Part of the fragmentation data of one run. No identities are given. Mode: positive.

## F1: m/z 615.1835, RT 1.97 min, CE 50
strong (>30%): 496.1499 497.1552 556.1703 615.1840
medium (5-30%): 467.1086 481.1252 482.1339 495.1463 498.1471 557.1630
weak (<5%): 480.1211 483.1302 555.1661

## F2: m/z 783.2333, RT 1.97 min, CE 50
strong (>30%): 497.1414 498.1501 557.1627 616.1758
medium (5-30%): 482.1179 483.1262

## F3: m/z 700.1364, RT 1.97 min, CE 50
strong (>30%): 228.4258 375.0710 498.1512

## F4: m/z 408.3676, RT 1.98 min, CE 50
strong (>30%): 64.7620 71.0914 76.8257 91.6503 127.5033 152.7385

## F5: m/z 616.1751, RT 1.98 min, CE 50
strong (>30%): 497.1414 498.1494 557.1624 616.1754
medium (5-30%): 482.1178 483.1261
weak (<5%): 468.1019 496.1326

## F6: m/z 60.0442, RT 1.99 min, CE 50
strong (>30%): 43.0178 60.0443

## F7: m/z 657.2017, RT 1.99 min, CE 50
strong (>30%): 163.2824 208.6715 450.1735 504.5580

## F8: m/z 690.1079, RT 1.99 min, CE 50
strong (>30%): 497.1436 498.1479 557.1635 616.1786
medium (5-30%): 89.0598 140.8856

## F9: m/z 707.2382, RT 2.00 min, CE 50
strong (>30%): 135.0044 484.1267 616.1729 617.1709

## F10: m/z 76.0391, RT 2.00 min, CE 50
strong (>30%): 64.1549 76.0394

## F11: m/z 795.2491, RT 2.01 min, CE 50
strong (>30%): 497.1443 498.1506 557.1659 616.1763
medium (5-30%): 134.8649 135.0101 170.0260 513.0348

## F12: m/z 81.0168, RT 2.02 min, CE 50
strong (>30%): 81.0169
medium (5-30%): 63.0064 65.9935
weak (<5%): 42.0337 64.0142

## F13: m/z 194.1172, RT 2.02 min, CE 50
strong (>30%): 58.0652 135.0440
medium (5-30%): 107.0497 179.0398 194.1178

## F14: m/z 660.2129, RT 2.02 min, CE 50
strong (>30%): 498.1521 557.1642 616.1764
medium (5-30%): 497.1399 632.1786

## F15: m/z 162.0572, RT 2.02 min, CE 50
strong (>30%): 46.4380 53.9719 57.3770 65.2429 87.0264 87.5118 122.9131 133.2058

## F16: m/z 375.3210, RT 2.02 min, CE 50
strong (>30%): 51.1774 62.8042 94.7362 103.5293 122.0223 149.3800 228.4230

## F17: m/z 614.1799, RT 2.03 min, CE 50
strong (>30%): 495.1462 496.1540 555.1669 614.1798
medium (5-30%): 466.1084 480.1234 481.1292
weak (<5%): 494.1364

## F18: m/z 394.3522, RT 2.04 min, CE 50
strong (>30%): 80.9810 89.0595 165.0979

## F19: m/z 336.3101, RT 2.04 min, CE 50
strong (>30%): 142.4366 201.9082 273.2133 283.0629

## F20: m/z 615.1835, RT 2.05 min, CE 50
strong (>30%): 496.1497 497.1558 556.1700 615.1832
medium (5-30%): 481.1271 482.1330 495.1433 498.1470 557.1658
weak (<5%): 466.1037 467.1094 468.1133 480.1217 483.1323 555.1686

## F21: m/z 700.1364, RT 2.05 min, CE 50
strong (>30%): 126.9594 128.1034 131.8647 610.1407

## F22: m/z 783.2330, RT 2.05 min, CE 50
strong (>30%): 497.1409 498.1490 557.1631 616.1749
medium (5-30%): 107.8602 142.8895 370.7685 483.1226 592.1055 647.3883 659.1224 711.6544

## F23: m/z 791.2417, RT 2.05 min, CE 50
strong (>30%): 498.1489 557.1660 616.1766
medium (5-30%): 579.4655

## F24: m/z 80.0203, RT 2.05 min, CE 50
strong (>30%): 62.0101 62.0140 63.9979 64.9972 65.0011 80.0203

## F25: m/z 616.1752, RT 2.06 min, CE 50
strong (>30%): 497.1414 498.1492 557.1622 616.1752
medium (5-30%): 482.1178 483.1260
weak (<5%): 468.1022

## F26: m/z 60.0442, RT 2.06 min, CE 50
strong (>30%): 43.0178 60.0443

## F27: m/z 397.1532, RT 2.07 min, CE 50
strong (>30%): 58.9530 89.0638 154.0495 257.1955 300.6847 319.9216

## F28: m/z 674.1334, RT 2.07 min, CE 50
strong (>30%): 497.1403 498.1507 521.1442 557.1594 616.1757
medium (5-30%): 111.0281 132.0676 330.1830 510.1581

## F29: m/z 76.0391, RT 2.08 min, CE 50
strong (>30%): 71.7650 76.0395

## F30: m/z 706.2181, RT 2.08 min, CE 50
strong (>30%): 272.7596 326.8018 616.1664 617.1785

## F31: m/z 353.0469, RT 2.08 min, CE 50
strong (>30%): 271.0761 353.0492
medium (5-30%): 216.1881 273.0921

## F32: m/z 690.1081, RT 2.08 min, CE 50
strong (>30%): 497.1436 498.1516 557.1595 616.1741
medium (5-30%): 116.0164 164.0638 216.1919 275.7517 483.1226

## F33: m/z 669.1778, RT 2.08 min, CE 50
strong (>30%): 71.0787 129.0501 311.0216 467.7425 498.1512 557.1652 616.1801

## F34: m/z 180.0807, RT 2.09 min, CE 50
strong (>30%): 55.0542 61.0018 73.0778 87.0262 180.0809
medium (5-30%): 46.0365 68.9018 76.9772 162.0587

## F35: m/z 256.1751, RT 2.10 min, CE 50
strong (>30%): 158.0935

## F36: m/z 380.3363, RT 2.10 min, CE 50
strong (>30%): 57.7946 59.4345 84.8219

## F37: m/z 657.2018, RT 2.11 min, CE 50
strong (>30%): 131.1444 176.1343 296.8151 655.0862

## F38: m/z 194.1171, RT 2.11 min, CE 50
strong (>30%): 135.0438 194.1181
medium (5-30%): 58.0651 148.1125

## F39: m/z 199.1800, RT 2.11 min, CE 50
strong (>30%): 74.0964

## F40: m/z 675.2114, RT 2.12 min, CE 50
strong (>30%): 274.1024 317.1403 498.1440 558.1686 617.1727

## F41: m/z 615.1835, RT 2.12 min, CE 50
strong (>30%): 496.1505 497.1552 556.1708 615.1836
medium (5-30%): 467.1101 481.1267 482.1336 483.1292 495.1422 498.1494 555.1701 557.1603

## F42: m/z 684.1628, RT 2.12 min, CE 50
strong (>30%): 521.1391 594.1710
medium (5-30%): 401.8383 498.1467 521.2294 579.1412 612.1780 638.1578 656.1714

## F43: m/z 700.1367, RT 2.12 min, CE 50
strong (>30%): 84.9948 378.8382 496.6812 619.7212

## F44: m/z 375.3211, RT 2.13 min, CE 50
strong (>30%): 58.7059 69.6041 89.6905 108.4742 158.4443 202.5991

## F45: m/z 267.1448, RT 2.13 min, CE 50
strong (>30%): 55.0761 94.8889 98.9843 122.0717

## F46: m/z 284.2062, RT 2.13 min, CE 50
strong (>30%): 59.6052 61.1665 65.7519 90.4562 92.3085 92.9151 94.4980 249.1154

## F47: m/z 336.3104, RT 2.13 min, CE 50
strong (>30%): 50.1122 60.0641 73.9334 76.2566 124.5022 146.1044 158.6235

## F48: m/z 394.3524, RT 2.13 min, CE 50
strong (>30%): 73.0837 89.0597 98.1090 394.3477

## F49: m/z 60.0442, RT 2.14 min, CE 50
strong (>30%): 43.0178 60.0443

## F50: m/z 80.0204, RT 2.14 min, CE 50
strong (>30%): 62.0141 63.9979 64.9969 65.0009 80.0204

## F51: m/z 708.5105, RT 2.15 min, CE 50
strong (>30%): 120.9112 276.1117 327.0778 383.1393 439.1978 495.2658 551.3280 607.3909 618.1668

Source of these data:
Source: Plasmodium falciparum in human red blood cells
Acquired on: Thermo Orbitrap Exploris 240
Time: 12 h
Dose: 41 µM
Material: red blood cells
Health: infected
Strain: PfD7-GFP
Run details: chromatography: HILIC; Atlantis Premier BEH Z-HILIC (100 x 2.1mm, 1.7um)
Study: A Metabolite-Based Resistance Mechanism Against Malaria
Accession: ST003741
